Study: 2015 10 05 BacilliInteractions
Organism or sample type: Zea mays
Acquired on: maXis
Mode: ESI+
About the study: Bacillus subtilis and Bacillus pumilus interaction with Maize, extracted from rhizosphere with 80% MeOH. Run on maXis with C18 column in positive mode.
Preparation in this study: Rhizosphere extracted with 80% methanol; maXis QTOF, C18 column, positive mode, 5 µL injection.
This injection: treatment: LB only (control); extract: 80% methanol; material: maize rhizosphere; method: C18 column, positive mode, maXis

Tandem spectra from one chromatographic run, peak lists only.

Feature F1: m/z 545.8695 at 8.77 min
101.071,"46"
124.054,"25"
133.089,"40"
157.125,"58"
160.047,"30"
172.100,"24"
189.123,"31"
313.201,"25"
428.275,"25"
429.283,"24"
524.343,"42"
543.104,"34"
543.275,"34"
545.869,"999"

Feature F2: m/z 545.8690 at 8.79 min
115.076,"46"
157.120,"58"
186.116,"36"
220.076,"40"
223.092,"46"
255.171,"35"
295.184,"50"
487.333,"42"
496.335,"41"
524.336,"64"
524.845,"89"
543.337,"37"
544.292,"50"
545.870,"999"

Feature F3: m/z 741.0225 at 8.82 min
89.062,"464"
102.068,"657"
117.090,"362"
124.083,"329"
133.086,"541"
146.095,"411"
147.102,"999"
168.106,"639"
175.133,"373"
186.121,"404"
205.145,"351"
233.176,"377"
313.195,"397"
389.248,"375"

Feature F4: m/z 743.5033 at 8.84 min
117.091,"63"
124.078,"47"
144.080,"84"
146.094,"42"
147.101,"86"
151.087,"48"
166.096,"44"
168.110,"47"
172.104,"45"
193.111,"44"
563.366,"54"
737.515,"59"
740.455,"46"
743.500,"999"

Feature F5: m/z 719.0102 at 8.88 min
102.068,"311"
103.076,"304"
104.077,"290"
115.075,"335"
117.091,"327"
124.081,"405"
144.077,"247"
146.096,"351"
161.118,"999"
168.108,"276"
190.118,"304"
207.788,"270"
212.135,"253"
219.159,"355"

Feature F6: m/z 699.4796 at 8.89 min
115.077,"21"
117.091,"75"
124.085,"25"
133.087,"35"
146.097,"23"
175.133,"80"
177.115,"22"
190.121,"24"
193.112,"23"
254.104,"38"
313.202,"28"
371.241,"38"
679.464,"24"
699.477,"999"

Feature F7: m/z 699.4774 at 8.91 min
101.059,"21"
115.075,"21"
117.092,"65"
124.082,"24"
168.109,"22"
175.133,"25"
186.124,"36"
233.176,"26"
313.201,"29"
331.208,"20"
389.250,"21"
447.296,"24"
563.390,"24"
699.476,"999"

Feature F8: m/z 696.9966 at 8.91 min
102.071,"290"
117.091,"893"
124.080,"294"
133.088,"202"
146.092,"185"
166.089,"369"
175.132,"999"
233.174,"614"
291.213,"258"
313.200,"303"
371.242,"187"
429.282,"207"
505.331,"222"
679.465,"223"

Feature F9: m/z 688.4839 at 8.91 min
102.072,"145"
109.074,"150"
115.077,"154"
117.091,"999"
175.133,"448"
177.110,"247"
221.143,"143"
233.178,"288"
255.157,"190"
313.200,"145"
371.237,"249"
389.254,"159"
390.252,"157"
621.418,"172"

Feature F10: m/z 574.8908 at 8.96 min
77.040,"24"
89.065,"27"
115.073,"50"
124.083,"33"
144.080,"26"
157.122,"58"
233.172,"30"
255.161,"25"
273.169,"27"
447.297,"36"
549.033,"25"
553.364,"44"
553.868,"26"
574.890,"999"

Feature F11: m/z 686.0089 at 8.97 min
102.070,"280"
117.091,"999"
124.078,"264"
133.089,"235"
146.095,"373"
168.107,"233"
175.134,"308"
177.115,"348"
183.104,"217"
193.109,"324"
233.176,"739"
371.241,"371"
487.329,"304"
679.448,"239"

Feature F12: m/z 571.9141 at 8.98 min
99.083,"364"
111.079,"157"
115.078,"231"
117.094,"179"
124.083,"350"
157.124,"999"
158.129,"157"
168.112,"322"
371.242,"240"
387.227,"172"
429.283,"310"
447.295,"148"
553.370,"299"
569.404,"245"

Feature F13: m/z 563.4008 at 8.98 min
87.047,"286"
99.082,"597"
115.076,"326"
117.092,"553"
122.069,"291"
157.123,"999"
175.134,"294"
184.891,"449"
371.242,"725"
411.282,"439"
429.290,"831"
487.323,"301"
527.351,"301"
545.376,"466"

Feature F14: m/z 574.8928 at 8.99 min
102.067,"18"
124.079,"22"
149.094,"21"
157.124,"38"
172.093,"23"
177.116,"18"
371.243,"18"
429.286,"21"
487.328,"23"
526.619,"18"
553.369,"30"
553.873,"33"
554.373,"19"
574.894,"999"

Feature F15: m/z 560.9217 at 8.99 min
99.083,"402"
115.077,"548"
117.094,"427"
133.087,"353"
157.124,"999"
175.134,"337"
193.143,"345"
215.166,"363"
233.176,"296"
353.237,"659"
371.243,"410"
411.273,"512"
429.281,"598"
545.373,"286"

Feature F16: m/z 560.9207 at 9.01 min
99.082,"243"
115.075,"252"
117.091,"232"
157.122,"999"
175.138,"197"
213.110,"213"
313.199,"213"
353.229,"309"
371.242,"609"
411.277,"191"
429.284,"482"
487.326,"182"
545.367,"234"
559.380,"232"

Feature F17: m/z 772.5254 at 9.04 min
87.046,"88"
89.060,"126"
117.092,"163"
124.080,"159"
133.087,"124"
147.100,"160"
166.089,"67"
168.108,"84"
175.135,"113"
190.121,"102"
193.111,"67"
205.146,"106"
212.132,"94"
772.522,"999"

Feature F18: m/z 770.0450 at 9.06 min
89.059,"767"
102.068,"507"
117.092,"449"
124.081,"535"
131.088,"409"
146.094,"519"
147.103,"999"
175.132,"351"
177.113,"289"
205.142,"569"
208.115,"378"
230.145,"277"
233.174,"335"
281.172,"270"

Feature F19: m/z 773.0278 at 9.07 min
89.063,"126"
102.068,"118"
124.083,"111"
133.090,"118"
146.096,"126"
147.103,"100"
157.122,"91"
168.108,"208"
171.102,"89"
205.143,"87"
207.789,"119"
212.132,"102"
409.267,"115"
773.025,"999"

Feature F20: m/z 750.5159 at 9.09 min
103.074,"60"
117.092,"80"
124.081,"75"
144.078,"64"
146.096,"128"
147.106,"64"
161.118,"76"
177.116,"53"
179.116,"55"
193.114,"63"
219.162,"57"
737.504,"63"
747.160,"55"
750.514,"999"

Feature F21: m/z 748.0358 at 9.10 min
103.075,"999"
124.082,"714"
144.079,"374"
146.093,"652"
161.119,"446"
165.082,"371"
168.109,"431"
175.136,"304"
177.115,"467"
190.123,"350"
208.123,"386"
255.156,"352"
496.330,"388"
563.371,"326"

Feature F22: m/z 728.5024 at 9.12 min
102.069,"50"
117.092,"109"
124.083,"81"
146.097,"90"
168.110,"78"
175.134,"50"
233.177,"82"
331.212,"50"
389.254,"50"
438.290,"52"
447.298,"55"
505.340,"68"
621.417,"53"
728.502,"999"

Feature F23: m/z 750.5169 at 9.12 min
102.068,"51"
103.077,"144"
115.075,"51"
124.084,"88"
146.095,"71"
161.119,"107"
168.112,"73"
179.121,"77"
190.119,"74"
621.417,"65"
746.839,"60"
747.163,"94"
747.498,"77"
750.518,"999"

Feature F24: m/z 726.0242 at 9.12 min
117.093,"999"
124.082,"476"
146.095,"198"
157.125,"211"
168.109,"321"
175.134,"698"
186.125,"307"
190.120,"250"
233.182,"255"
313.202,"271"
331.215,"201"
447.298,"281"
563.377,"223"
679.464,"438"

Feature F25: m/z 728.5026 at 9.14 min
117.091,"76"
124.082,"57"
146.096,"48"
168.108,"60"
175.135,"103"
190.121,"32"
197.119,"32"
233.177,"55"
313.199,"57"
389.257,"40"
487.330,"34"
506.335,"32"
621.417,"31"
728.501,"999"

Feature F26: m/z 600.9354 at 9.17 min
115.076,"436"
117.094,"420"
124.087,"295"
133.090,"423"
146.092,"236"
157.124,"999"
177.115,"254"
215.169,"290"
353.236,"262"
371.246,"197"
429.290,"407"
545.365,"189"
582.391,"256"
583.409,"202"

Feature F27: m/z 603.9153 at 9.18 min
102.071,"43"
115.076,"38"
124.084,"52"
133.087,"30"
157.125,"32"
207.790,"29"
313.202,"34"
353.225,"38"
411.277,"43"
447.295,"42"
563.391,"28"
582.893,"47"
601.073,"29"
603.915,"999"

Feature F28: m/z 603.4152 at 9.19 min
89.060,"16"
115.079,"16"
117.094,"23"
146.096,"13"
157.124,"26"
173.135,"13"
215.167,"17"
216.176,"14"
313.212,"17"
429.282,"21"
487.333,"13"
545.376,"13"
583.407,"13"
603.414,"999"

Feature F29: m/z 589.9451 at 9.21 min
99.082,"347"
115.078,"528"
117.092,"210"
157.125,"999"
159.143,"169"
175.137,"290"
177.116,"215"
215.168,"280"
233.176,"152"
295.197,"200"
353.232,"267"
371.245,"162"
429.287,"260"
527.363,"233"

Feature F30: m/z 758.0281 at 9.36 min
87.044,"65"
102.068,"98"
117.092,"179"
124.082,"90"
144.080,"60"
146.095,"111"
175.136,"100"
177.116,"75"
186.126,"66"
190.122,"69"
233.178,"85"
313.203,"76"
563.380,"48"
758.025,"999"

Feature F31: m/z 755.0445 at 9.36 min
102.068,"299"
117.092,"999"
124.083,"419"
133.087,"338"
175.136,"610"
186.127,"340"
193.114,"251"
233.178,"602"
255.161,"181"
291.222,"273"
331.214,"200"
371.247,"198"
389.254,"215"
679.467,"235"

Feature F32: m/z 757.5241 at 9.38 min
89.062,"42"
102.068,"54"
117.091,"140"
133.087,"63"
146.096,"64"
175.135,"86"
186.126,"59"
215.147,"37"
233.177,"97"
313.205,"34"
371.242,"36"
389.255,"42"
563.381,"42"
757.524,"999"

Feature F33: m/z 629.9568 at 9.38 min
102.068,"371"
115.078,"392"
124.084,"528"
133.089,"420"
144.080,"269"
146.095,"299"
157.124,"999"
168.110,"246"
190.123,"500"
233.178,"278"
295.196,"257"
371.246,"259"
429.284,"448"
621.429,"263"

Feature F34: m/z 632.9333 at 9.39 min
99.080,"23"
117.089,"25"
124.081,"40"
146.095,"29"
157.127,"34"
168.104,"25"
190.125,"29"
210.120,"26"
353.235,"33"
371.245,"31"
445.284,"29"
554.373,"26"
562.383,"23"
632.937,"999"

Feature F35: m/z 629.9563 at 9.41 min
99.080,"200"
115.078,"187"
117.092,"334"
124.083,"179"
146.093,"197"
157.124,"999"
158.126,"178"
166.094,"149"
168.111,"154"
215.166,"326"
216.169,"143"
353.240,"154"
429.290,"182"
611.417,"226"

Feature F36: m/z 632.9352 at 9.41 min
102.071,"18"
115.078,"23"
117.094,"20"
124.082,"17"
143.091,"15"
157.124,"45"
166.095,"15"
295.191,"16"
353.234,"21"
371.245,"25"
411.288,"14"
429.285,"22"
430.287,"18"
632.936,"999"

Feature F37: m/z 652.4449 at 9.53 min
117.093,"692"
124.081,"502"
133.087,"810"
144.079,"999"
146.095,"450"
168.110,"365"
175.135,"458"
177.112,"530"
380.241,"540"
447.295,"656"
448.298,"491"
505.336,"818"
563.377,"442"
621.423,"535"

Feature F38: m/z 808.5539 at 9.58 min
102.068,"153"
103.077,"239"
117.093,"139"
131.071,"238"
146.096,"118"
157.101,"125"
161.118,"125"
168.107,"274"
190.121,"117"
210.120,"129"
219.164,"127"
447.300,"148"
525.346,"133"
808.555,"999"

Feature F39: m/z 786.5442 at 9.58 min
102.066,"70"
117.092,"95"
133.087,"60"
144.078,"48"
146.094,"59"
157.101,"67"
175.135,"86"
186.125,"115"
233.177,"96"
234.180,"46"
313.204,"71"
380.245,"49"
621.414,"52"
786.542,"999"

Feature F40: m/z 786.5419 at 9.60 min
103.078,"54"
117.093,"129"
124.081,"47"
133.087,"46"
168.105,"38"
175.133,"115"
186.125,"58"
215.147,"40"
233.176,"74"
244.167,"35"
255.157,"43"
291.219,"43"
447.299,"58"
786.542,"999"

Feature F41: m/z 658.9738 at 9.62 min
99.083,"192"
102.067,"239"
115.076,"184"
117.093,"259"
124.082,"417"
146.095,"178"
157.124,"999"
175.135,"205"
190.121,"153"
206.140,"162"
215.166,"315"
371.243,"175"
429.283,"188"
640.433,"146"

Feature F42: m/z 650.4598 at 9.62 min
99.082,"292"
115.076,"263"
117.091,"353"
157.091,"189"
157.124,"999"
190.120,"224"
215.167,"325"
255.156,"180"
331.253,"209"
353.235,"200"
371.242,"399"
389.254,"196"
411.265,"201"
429.282,"226"

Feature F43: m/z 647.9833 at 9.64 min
99.080,"377"
102.068,"241"
115.075,"331"
117.092,"277"
146.094,"204"
157.123,"999"
158.125,"270"
215.166,"551"
233.177,"277"
255.162,"205"
353.231,"182"
371.245,"235"
429.285,"270"
496.338,"202"

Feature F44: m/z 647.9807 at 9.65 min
99.083,"180"
102.068,"257"
115.076,"185"
117.091,"327"
124.081,"181"
157.123,"999"
177.121,"177"
215.164,"177"
233.176,"323"
313.206,"164"
371.245,"275"
429.283,"254"
487.327,"218"
621.428,"185"

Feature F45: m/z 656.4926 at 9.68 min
102.068,"259"
117.090,"490"
124.083,"372"
146.094,"524"
157.123,"999"
168.107,"252"
175.133,"220"
180.098,"230"
190.123,"283"
199.119,"260"
215.165,"386"
273.204,"215"
295.190,"217"
612.412,"255"

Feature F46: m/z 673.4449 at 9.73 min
89.061,"389"
102.067,"304"
124.080,"888"
133.086,"591"
144.077,"276"
146.094,"999"
168.105,"460"
175.132,"398"
177.113,"546"
190.119,"414"
409.263,"258"
447.286,"280"
621.416,"288"
673.441,"581"

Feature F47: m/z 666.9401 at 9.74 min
102.067,"705"
117.090,"660"
124.081,"848"
133.087,"583"
144.075,"800"
146.091,"986"
149.083,"618"
166.090,"795"
168.106,"906"
175.130,"490"
177.114,"999"
273.189,"480"
447.290,"517"
563.372,"710"

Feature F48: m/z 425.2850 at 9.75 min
101.071,"71"
101.085,"85"
118.970,"83"
164.130,"70"
172.094,"138"
174.099,"64"
184.119,"81"
194.130,"70"
238.120,"83"
282.151,"70"
343.199,"65"
378.334,"81"
423.338,"161"
425.283,"999"

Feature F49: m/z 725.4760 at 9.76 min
117.090,"726"
124.080,"891"
133.086,"668"
146.095,"930"
168.105,"999"
175.131,"583"
190.120,"515"
389.252,"495"
400.257,"490"
409.267,"605"
447.286,"544"
505.330,"670"
563.368,"533"
679.455,"676"

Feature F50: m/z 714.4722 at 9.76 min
102.068,"655"
117.090,"477"
124.080,"892"
146.092,"660"
168.106,"999"
175.131,"361"
177.112,"705"
190.119,"562"
233.172,"370"
389.248,"401"
409.264,"437"
505.332,"418"
525.351,"436"
679.455,"441"

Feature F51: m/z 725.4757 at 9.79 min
102.067,"450"
124.080,"999"
133.087,"662"
146.093,"782"
168.105,"681"
175.132,"479"
177.113,"549"
190.119,"537"
193.110,"558"
244.160,"437"
409.262,"452"
447.291,"727"
525.345,"513"
679.456,"571"

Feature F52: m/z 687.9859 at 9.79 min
99.077,"450"
102.066,"752"
124.081,"862"
133.087,"529"
146.094,"502"
157.122,"953"
168.107,"999"
175.128,"476"
177.112,"621"
371.238,"494"
438.282,"436"
438.793,"389"
525.336,"459"
563.371,"482"

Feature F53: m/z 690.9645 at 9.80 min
102.067,"62"
117.092,"74"
124.080,"84"
133.086,"50"
146.094,"64"
157.119,"84"
164.092,"49"
177.114,"75"
429.277,"58"
505.332,"56"
525.354,"74"
621.410,"47"
679.449,"53"
690.967,"999"

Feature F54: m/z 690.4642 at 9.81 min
102.066,"28"
115.074,"32"
124.081,"66"
146.094,"40"
157.122,"55"
168.109,"53"
177.114,"29"
186.121,"41"
190.121,"42"
429.280,"46"
438.279,"34"
563.376,"30"
621.411,"32"
690.463,"999"

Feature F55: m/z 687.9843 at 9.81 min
102.065,"444"
117.090,"604"
124.080,"698"
133.086,"465"
146.092,"347"
157.122,"999"
168.105,"476"
233.174,"337"
371.233,"337"
409.256,"349"
429.279,"471"
496.305,"349"
505.330,"368"
563.370,"355"

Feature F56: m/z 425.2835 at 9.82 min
121.098,"95"
172.096,"203"
175.121,"92"
179.090,"69"
186.110,"70"
216.941,"75"
217.201,"81"
227.206,"70"
239.035,"83"
258.137,"73"
293.141,"77"
318.113,"70"
423.335,"77"
425.284,"999"

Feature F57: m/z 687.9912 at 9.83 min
115.077,"345"
117.093,"476"
124.080,"699"
133.087,"312"
146.095,"679"
157.123,"999"
190.121,"316"
215.167,"481"
233.173,"317"
353.231,"331"
371.236,"349"
429.280,"393"
487.320,"340"
563.376,"424"

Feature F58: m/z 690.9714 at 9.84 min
102.068,"34"
115.076,"33"
124.080,"86"
133.087,"45"
146.094,"66"
157.123,"80"
168.107,"48"
177.115,"32"
190.118,"51"
206.140,"29"
371.241,"51"
447.297,"35"
679.461,"30"
690.972,"999"

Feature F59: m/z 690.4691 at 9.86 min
102.066,"51"
124.081,"41"
146.094,"55"
157.124,"68"
168.107,"27"
190.121,"28"
371.241,"21"
389.248,"21"
447.291,"21"
467.317,"21"
505.338,"24"
621.422,"24"
679.463,"40"
690.470,"999"

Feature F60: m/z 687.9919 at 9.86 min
102.067,"321"
124.081,"772"
133.086,"346"
146.094,"710"
157.122,"999"
158.128,"394"
168.107,"429"
190.120,"374"
215.166,"324"
371.238,"597"
389.248,"353"
505.333,"357"
563.374,"359"
679.461,"406"

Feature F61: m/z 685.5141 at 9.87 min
99.081,"300"
102.068,"333"
117.092,"346"
124.080,"312"
146.095,"468"
157.123,"999"
168.106,"721"
175.132,"397"
177.114,"280"
190.125,"380"
206.138,"273"
215.163,"384"
371.240,"327"
679.451,"342"

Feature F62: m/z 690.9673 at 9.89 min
102.067,"99"
115.074,"45"
117.090,"67"
124.080,"119"
146.094,"80"
157.122,"98"
168.107,"45"
175.133,"48"
177.113,"49"
190.120,"67"
193.109,"44"
380.244,"52"
621.410,"70"
690.967,"999"

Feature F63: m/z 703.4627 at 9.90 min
102.067,"538"
124.080,"767"
146.092,"774"
157.101,"487"
164.093,"527"
166.089,"579"
168.106,"512"
190.119,"517"
380.243,"592"
389.245,"493"
447.285,"999"
554.363,"551"
563.370,"787"
679.457,"971"

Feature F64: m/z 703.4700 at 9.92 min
89.060,"572"
102.068,"602"
117.091,"943"
144.076,"549"
146.095,"999"
168.107,"537"
175.133,"529"
177.113,"590"
186.123,"607"
188.103,"643"
371.241,"511"
563.378,"564"
621.421,"884"
679.458,"501"

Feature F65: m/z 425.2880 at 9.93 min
159.124,"62"
165.167,"52"
173.104,"87"
229.031,"66"
235.189,"59"
259.137,"70"
279.008,"52"
282.233,"54"
307.106,"52"
327.176,"59"
377.236,"61"
423.188,"53"
423.228,"63"
425.285,"999"

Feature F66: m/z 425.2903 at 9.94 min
127.996,"85"
149.135,"92"
172.096,"116"
173.105,"177"
223.096,"84"
226.171,"101"
254.103,"159"
258.205,"89"
287.239,"79"
310.143,"102"
319.122,"84"
352.141,"96"
423.272,"119"
425.290,"999"

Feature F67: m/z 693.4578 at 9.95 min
102.070,"379"
146.096,"662"
168.110,"310"
190.122,"332"
409.270,"269"
438.292,"362"
447.298,"339"
505.336,"276"
525.344,"362"
679.461,"288"
690.472,"999"
690.974,"830"
691.479,"313"
693.453,"733"

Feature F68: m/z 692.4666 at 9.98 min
102.068,"481"
146.095,"443"
166.090,"384"
177.114,"455"
190.122,"455"
193.114,"429"
221.140,"570"
389.257,"503"
438.289,"420"
447.298,"523"
563.377,"438"
621.419,"445"
679.468,"498"
690.477,"999"

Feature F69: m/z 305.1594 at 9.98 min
80.055,"132"
113.060,"124"
118.942,"122"
130.096,"146"
138.992,"116"
160.077,"118"
191.087,"120"
191.147,"116"
198.151,"128"
207.136,"144"
208.834,"217"
247.141,"142"
275.197,"116"
305.159,"999"

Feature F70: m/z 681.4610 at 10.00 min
102.068,"750"
124.082,"911"
133.087,"532"
146.096,"547"
168.107,"714"
177.114,"463"
190.124,"999"
371.244,"425"
389.251,"432"
409.268,"425"
505.341,"469"
563.383,"473"
621.424,"630"
679.467,"716"

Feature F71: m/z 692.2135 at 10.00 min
102.070,"662"
117.094,"841"
124.082,"577"
146.095,"789"
166.091,"595"
351.223,"629"
389.253,"850"
409.271,"696"
447.301,"817"
505.340,"601"
563.380,"647"
621.420,"625"
679.469,"556"
690.474,"999"

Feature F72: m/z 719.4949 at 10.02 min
102.071,"74"
117.094,"80"
124.080,"120"
133.087,"77"
146.095,"114"
157.124,"78"
168.109,"90"
177.113,"55"
190.123,"55"
409.265,"63"
438.298,"75"
467.318,"55"
525.353,"55"
719.495,"999"

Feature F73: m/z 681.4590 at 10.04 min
124.081,"646"
146.094,"999"
168.108,"483"
186.128,"386"
190.122,"430"
389.252,"579"
448.294,"416"
467.312,"502"
563.383,"485"
621.423,"426"
678.122,"485"
678.454,"487"
678.777,"367"
679.459,"548"

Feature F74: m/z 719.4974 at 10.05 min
102.070,"57"
146.094,"66"
157.123,"99"
168.108,"65"
177.116,"39"
190.121,"57"
215.168,"43"
389.252,"41"
409.268,"57"
447.295,"38"
563.383,"41"
621.421,"47"
679.465,"64"
719.496,"999"

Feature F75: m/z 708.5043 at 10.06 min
101.099,"283"
115.076,"382"
117.091,"490"
124.083,"418"
146.096,"616"
157.123,"999"
175.114,"256"
177.114,"403"
190.123,"454"
215.166,"362"
371.242,"401"
430.297,"272"
487.332,"409"
563.382,"367"

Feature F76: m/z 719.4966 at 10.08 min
102.069,"84"
115.078,"36"
117.093,"49"
124.083,"54"
146.096,"62"
157.125,"125"
177.116,"50"
186.123,"42"
190.123,"38"
206.141,"40"
215.168,"60"
409.269,"46"
679.470,"40"
719.497,"999"

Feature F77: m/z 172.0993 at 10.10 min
87.045,"163"
87.061,"90"
90.905,"178"
92.054,"161"
93.059,"999"
94.062,"146"
108.913,"85"
115.062,"90"
128.063,"143"
131.932,"127"
144.084,"100"
152.063,"173"
153.071,"97"
170.101,"130"

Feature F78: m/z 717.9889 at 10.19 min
89.063,"460"
117.090,"734"
124.084,"999"
133.088,"451"
146.095,"755"
190.120,"722"
212.135,"537"
389.253,"553"
409.272,"444"
438.291,"502"
447.295,"887"
563.379,"753"
583.902,"465"
621.426,"504"

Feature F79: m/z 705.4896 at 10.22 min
102.069,"499"
117.094,"654"
124.083,"999"
146.097,"927"
157.105,"497"
186.126,"515"
193.114,"590"
215.145,"619"
409.271,"572"
447.298,"610"
505.337,"621"
563.380,"598"
621.428,"576"
679.468,"786"

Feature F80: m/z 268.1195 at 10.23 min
87.046,"804"
94.086,"104"
98.986,"116"
101.062,"999"
112.078,"132"
113.084,"124"
126.090,"166"
127.105,"123"
163.144,"87"
172.099,"305"
186.115,"648"
214.225,"108"
233.093,"97"
240.231,"98"

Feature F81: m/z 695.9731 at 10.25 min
102.068,"742"
117.092,"504"
124.081,"735"
133.086,"506"
146.096,"999"
168.110,"642"
175.134,"609"
177.114,"509"
190.121,"539"
409.269,"854"
467.317,"458"
505.340,"565"
563.385,"600"
621.428,"504"

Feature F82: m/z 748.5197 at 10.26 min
102.066,"126"
124.081,"181"
157.126,"101"
164.098,"97"
168.109,"148"
177.116,"96"
186.126,"109"
215.169,"100"
380.255,"94"
496.344,"86"
554.384,"88"
679.461,"100"
745.237,"101"
748.520,"999"

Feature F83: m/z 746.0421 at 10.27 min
102.068,"538"
117.094,"735"
124.082,"792"
146.096,"971"
157.106,"506"
157.125,"999"
168.109,"566"
188.105,"500"
233.172,"520"
380.250,"679"
409.267,"622"
447.296,"721"
505.339,"686"
554.381,"686"

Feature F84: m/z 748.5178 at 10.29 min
99.081,"53"
102.069,"58"
117.093,"62"
124.084,"79"
146.095,"140"
149.086,"61"
157.125,"115"
168.108,"75"
190.124,"88"
193.116,"53"
215.167,"57"
313.203,"57"
371.243,"52"
748.520,"999"

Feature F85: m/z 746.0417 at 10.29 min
99.079,"795"
157.124,"769"
168.107,"999"
177.117,"639"
186.128,"605"
190.122,"564"
193.111,"605"
215.168,"535"
232.131,"661"
273.209,"668"
380.754,"557"
430.293,"550"
438.292,"687"
467.311,"523"

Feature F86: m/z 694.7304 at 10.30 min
102.069,"681"
117.092,"845"
124.082,"839"
146.097,"833"
173.099,"696"
177.115,"874"
186.125,"612"
380.247,"999"
438.291,"746"
447.297,"955"
467.315,"897"
496.841,"612"
563.383,"763"
621.418,"897"

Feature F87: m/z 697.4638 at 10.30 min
117.093,"329"
133.086,"273"
146.096,"561"
168.109,"513"
190.127,"364"
207.790,"477"
380.250,"434"
389.256,"442"
409.269,"452"
447.298,"391"
467.312,"280"
505.339,"422"
621.421,"299"
697.461,"999"

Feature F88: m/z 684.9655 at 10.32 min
102.068,"927"
117.094,"811"
124.081,"919"
168.106,"673"
190.124,"702"
409.268,"829"
438.793,"666"
447.294,"999"
467.812,"662"
563.376,"670"
621.421,"742"
679.470,"872"
682.794,"691"
683.132,"713"

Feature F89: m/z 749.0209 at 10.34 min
124.083,"104"
146.093,"135"
157.125,"133"
179.105,"77"
190.120,"89"
193.110,"107"
206.143,"102"
215.167,"77"
233.181,"98"
295.189,"84"
371.244,"81"
621.424,"79"
737.506,"73"
749.019,"999"

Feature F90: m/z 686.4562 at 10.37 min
124.081,"596"
166.094,"466"
168.109,"720"
190.123,"453"
409.271,"464"
438.289,"436"
438.790,"538"
447.296,"530"
467.317,"541"
520.187,"433"
525.856,"433"
621.424,"447"
679.466,"444"
686.454,"999"

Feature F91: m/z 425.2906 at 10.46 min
87.045,"188"
88.052,"76"
101.062,"68"
139.114,"68"
164.120,"69"
172.099,"114"
173.100,"142"
203.037,"68"
214.247,"66"
231.068,"67"
238.882,"66"
254.096,"144"
423.273,"78"
425.289,"999"
